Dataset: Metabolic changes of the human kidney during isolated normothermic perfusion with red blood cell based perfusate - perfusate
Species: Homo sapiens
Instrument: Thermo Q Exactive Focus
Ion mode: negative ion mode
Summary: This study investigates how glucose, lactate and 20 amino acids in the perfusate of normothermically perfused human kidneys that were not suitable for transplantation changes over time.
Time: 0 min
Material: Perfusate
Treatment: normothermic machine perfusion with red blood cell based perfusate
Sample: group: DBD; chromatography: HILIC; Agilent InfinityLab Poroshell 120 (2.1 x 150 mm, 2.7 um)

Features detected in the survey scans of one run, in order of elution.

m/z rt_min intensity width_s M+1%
195.114 0.33 4.0e4 10 -
297.243 0.33 3.7e4 2 -
436.691 0.33 3.3e4 2 -
239.836 0.33 3.2e4 5 -
172.088 0.33 1.3e5 73 -
175.124 0.33 1.1e5 72 -
138.910 0.33 5.8e4 7 -
392.761 0.33 5.7e4 4 -
209.129 0.33 5.7e4 17 -
180.078 0.33 5.6e4 61 -
336.742 0.33 4.6e4 3 -
142.925 0.33 4.2e4 5 -
181.072 0.33 3.2e4 8 -
156.056 0.33 3.2e4 66 -
237.916 0.33 2.8e4 6 -
210.088 0.34 1.5e5 71 -
201.122 0.34 9.9e4 36 -
96.977 0.34 6.4e4 70 -
127.897 0.34 4.7e4 4 -
153.992 0.34 3.4e4 40 -
345.882 0.34 2.9e4 3 -
96.986 0.35 8.3e4 3 -
162.931 0.35 4.3e4 10 -
189.139 0.36 1.4e5 72 -
156.921 0.36 1.1e5 13 -
183.097 0.36 8.5e4 67 -
334.797 0.36 3.8e4 14 -
201.906 0.36 2.3e5 10 -
145.050 0.36 3.9e4 66 -
156.103 0.36 2.9e4 70 -
292.836 0.37 1.9e5 7 -
145.077 0.37 1.5e5 73 -
161.935 0.37 1.4e5 9 -
160.954 0.37 9.4e4 71 -
156.998 0.37 1.4e5 75 -
340.795 0.37 6.1e4 16 -
338.794 0.37 4.2e4 15 -
223.872 0.37 4.2e4 14 -
214.081 0.37 3.7e4 3 -
264.944 0.37 3.3e4 20 -
95.980 0.38 8.7e4 72 -
76.970 0.38 6.8e4 70 -
221.874 0.39 6.3e4 10 -
174.887 0.39 4.6e4 13 -
316.890 0.39 1.5e5 22 -
112.001 0.40 3.7e4 17 -
152.035 0.41 2.1e5 26 -
394.867 0.42 8.1e4 21 31
151.043 0.42 4.9e4 50 -
317.889 0.42 3.5e4 17 -
143.915 0.42 6.1e4 37 -
194.856 0.42 5.7e4 34 -
125.900 0.42 4.8e4 14 -
101.061 0.44 1.9e5 69 6
240.871 0.46 6.4e4 29 -
287.081 0.46 6.4e4 11 -
315.893 0.46 3.9e4 14 -
154.947 0.47 3.8e4 70 -
87.045 0.48 1.9e5 50 -
196.853 0.48 5.5e4 49 -
234.872 0.51 3.5e4 39 -
287.081 0.52 6.7e4 49 24
237.871 0.52 4.2e4 37 -
238.870 0.54 4.6e4 35 -
248.080 0.54 4.1e4 15 -
74.033 0.56 4.9e4 78 -
156.001 0.59 1.9e5 88 -
192.911 0.63 1.3e5 67 -
125.900 0.66 3.6e4 4 -
196.903 0.67 1.0e5 67 -
235.953 0.73 3.1e4 48 -
142.996 0.73 2.8e4 66 -
371.055 0.73 3.8e4 51 -
125.900 0.74 3.2e4 4 -
137.035 0.74 3.1e4 68 -
272.883 0.75 4.7e4 45 -
125.900 0.79 3.4e4 9 -
118.005 0.80 4.6e4 42 -
98.967 0.80 4.6e4 68 -
276.931 0.82 5.4e4 63 -
100.985 0.89 5.6e4 65 -
217.878 0.90 3.3e4 52 -
125.900 0.94 3.7e4 21 -
157.976 0.97 3.5e4 62 -
141.924 0.98 6.6e4 48 -
214.047 0.99 4.4e4 60 -
96.986 1.00 8.3e4 49 -
83.033 1.03 9.8e4 71 -
433.141 1.03 3.6e4 5 -
134.973 1.04 8.9e4 66 -
200.020 1.06 6.4e4 4 -
156.912 1.06 3.1e4 53 -
156.005 1.07 8.6e4 81 -
178.963 1.07 3.0e4 63 -
321.210 1.09 1.2e5 4 16
337.205 1.11 7.0e4 4 -
279.163 1.11 4.2e4 4 -
222.077 1.11 3.3e4 3 -
197.020 1.11 3.2e4 7 -
309.174 1.11 2.3e5 3 17
